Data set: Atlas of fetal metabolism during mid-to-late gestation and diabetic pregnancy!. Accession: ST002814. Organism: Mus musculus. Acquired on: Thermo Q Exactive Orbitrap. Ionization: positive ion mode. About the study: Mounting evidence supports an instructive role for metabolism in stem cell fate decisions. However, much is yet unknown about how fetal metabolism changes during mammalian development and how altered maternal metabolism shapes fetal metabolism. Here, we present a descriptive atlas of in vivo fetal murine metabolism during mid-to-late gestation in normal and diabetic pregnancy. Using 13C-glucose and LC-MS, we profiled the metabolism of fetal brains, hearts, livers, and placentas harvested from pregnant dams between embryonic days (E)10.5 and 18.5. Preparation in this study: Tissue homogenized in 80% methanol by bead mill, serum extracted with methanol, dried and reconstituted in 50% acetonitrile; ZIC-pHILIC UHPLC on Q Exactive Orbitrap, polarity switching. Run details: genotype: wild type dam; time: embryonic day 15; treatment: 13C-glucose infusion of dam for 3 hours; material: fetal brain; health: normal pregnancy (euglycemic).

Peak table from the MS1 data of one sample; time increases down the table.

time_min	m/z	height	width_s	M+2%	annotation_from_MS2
7.39	133.073	1.1e7	25	-
7.39	148.079	6.0e6	16	-
7.39	343.163	9.0e5	40	-
7.39	264.142	4.8e5	19	-
7.39	235.041	4.0e5	16	-
7.39	72.055	4.0e5	19	-
7.39	522.117	2.2e5	22	-
7.44	149.082	7.7e6	19	-
7.44	664.113	2.7e6	22	16
7.44	110.027	2.1e6	16	-
7.44	348.068	1.9e6	28	-
7.44	132.197	5.9e5	19	-
7.44	278.144	5.4e5	19	-
7.44	230.095	3.5e5	31	-
7.44	132.032	2.7e5	22	-
7.44	789.126	2.2e5	25	-
7.49	132.096	1.8e6	34	-
7.49	132.056	1.8e6	25	-
7.49	114.066	1.6e6	37	-
7.49	132.084	1.3e6	25	-
7.49	332.560	9.9e5	25	-
7.49	132.051	6.4e5	16	-
7.49	217.128	6.0e5	25	-
7.49	131.955	5.8e5	31	-
7.49	132.038	4.5e5	25	-
7.49	147.056	3.1e5	34	-
7.49	132.010	3.1e5	25	-
7.49	132.101	2.5e5	25	-
7.54	133.060	2.8e6	28	-
7.54	132.086	1.7e6	31	-
7.54	151.089	7.0e5	22	-
7.54	129.065	2.2e5	28	-
7.59	147.076	5.5e7	28	16	Glutamine, C5H10N2O3 [M+H]+
7.59	130.050	6.9e6	28	-
7.59	150.086	2.5e6	28	-
7.59	131.053	1.4e6	31	-
7.59	132.098	1.0e6	37	-
7.59	148.073	5.2e5	28	-
7.59	293.144	4.5e5	15	-
7.64	190.118	1.3e6	18	-
